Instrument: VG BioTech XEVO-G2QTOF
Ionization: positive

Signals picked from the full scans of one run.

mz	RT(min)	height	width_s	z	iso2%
145.050	3.77	7.9e2	2	-	-
448.103	3.77	1.2e3	1	-	-
263.149	3.77	6.3e2	2	-	-
163.059	3.77	6.2e2	1	-	-
395.189	3.77	5.3e2	1	-	-
417.167	3.78	5.6e2	2	-	-
133.049	3.78	3.9e2	2	-	-
918.268	3.78	5.7e2	1	-	-
523.198	3.78	5.0e2	1	-	-
179.071	3.78	1.1e3	3	-	-
137.098	3.78	6.8e2	1	-	-
217.073	3.78	4.0e2	2	-	-
233.138	3.78	3.7e2	2	-	-
197.081	3.78	8.0e2	2	-	-
339.111	3.78	5.4e2	1	-	-
918.250	3.79	8.7e2	1	-	-
636.240	3.79	6.1e2	1	-	-
449.116	3.79	6.6e2	1	-	-
434.157	3.79	4.0e2	2	-	-
523.191	3.79	5.4e2	1	-	-
449.110	3.80	4.0e2	1	-	-
517.140	3.80	4.4e2	1	1	-
582.325	3.80	4.4e2	1	-	-
582.335	3.80	4.0e2	1	-	-
481.189	3.81	9.9e2	1	-	-
189.129	3.81	6.4e2	1	-	-
359.171	3.81	1.2e3	3	-	-
325.076	3.81	3.7e2	1	-	-
135.118	3.81	6.6e2	1	-	-
665.216	3.81	4.6e2	2	-	-
1043.434	3.82	4.3e2	1	-	-
210.158	3.82	6.3e2	2	-	-
986.315	3.82	4.7e2	1	-	-
1043.400	3.83	7.6e2	2	-	-
1006.382	3.83	4.0e2	2	-	-
372.202	3.83	4.3e2	2	-	-
651.200	3.83	7.6e2	1	-	-
110.020	3.83	4.1e2	4	-	-
678.226	3.83	9.7e2	2	1	-
694.215	3.83	5.1e2	3	1	-
534.258	3.84	5.5e2	1	-	-
648.150	3.84	5.3e2	1	-	-
177.056	3.84	4.3e2	0	-	-
328.160	3.84	3.9e2	1	-	-
137.096	3.84	7.5e2	7	-	-
1180.474	3.84	6.7e2	2	-	-
666.226	3.84	6.2e2	1	-	-
285.123	3.84	3.8e2	1	-	-
189.127	3.84	9.2e2	4	-	-
1093.413	3.84	4.9e2	0	-	-
666.241	3.84	4.0e2	1	-	-
666.217	3.85	7.0e2	1	-	-
446.182	3.85	5.6e2	2	-	-
163.042	3.85	5.1e2	1	-	-
1181.474	3.85	4.5e2	1	-	-
1042.380	3.85	9.7e2	2	-	-
387.202	3.85	8.0e2	3	-	-
1180.445	3.85	9.4e2	1	-	-
981.402	3.85	3.7e2	1	-	-
652.225	3.85	1.0e3	2	-	-
208.142	3.85	5.1e2	1	-	-
980.403	3.86	6.3e2	2	-	-
1094.401	3.86	6.1e2	1	1	26
533.276	3.86	4.0e2	1	-	-
1006.368	3.86	3.8e2	0	-	-
1042.397	3.86	9.7e2	2	-	-
652.238	3.86	5.7e2	2	1	-
1002.304	3.86	5.4e2	1	-	-
1180.451	3.86	7.0e2	1	1	-
916.262	3.86	4.3e2	1	-	-
633.211	3.86	3.9e2	1	-	-
1043.430	3.86	3.8e2	2	-	-
1112.426	3.87	4.3e2	2	-	-
649.151	3.87	8.0e2	1	-	-
1093.377	3.87	4.7e2	1	-	-
664.221	3.87	4.4e2	0	-	-
652.210	3.87	1.1e3	1	-	-
1037.414	3.87	5.9e2	2	-	-
1043.388	3.87	5.3e2	1	1	-
1002.315	3.87	6.1e2	1	-	-
1180.469	3.87	4.8e2	1	-	-
778.256	3.87	9.4e2	1	1	-
226.154	3.87	6.4e2	1	-	-
1037.399	3.88	5.2e2	2	1	15
664.203	3.88	3.8e2	1	-	-
649.282	3.88	4.8e2	1	-	-
633.228	3.89	5.5e2	2	-	-
1297.395	3.89	1.1e3	1	-	-
1074.418	3.89	4.4e2	1	-	-
778.263	3.89	1.2e3	2	1	10
303.049	3.89	6.1e2	1	-	-
1112.443	3.89	4.0e2	1	1	-
1034.442	3.90	8.7e2	1	-	-
633.219	3.90	7.3e2	2	1	-
1258.389	3.90	6.1e2	0	-	-
682.223	3.90	3.9e2	1	-	-
649.160	3.90	5.3e2	2	-	-
1017.359	3.90	4.4e2	1	-	-
1074.428	3.90	5.2e2	2	-	-
968.350	3.90	5.2e2	2	-	-
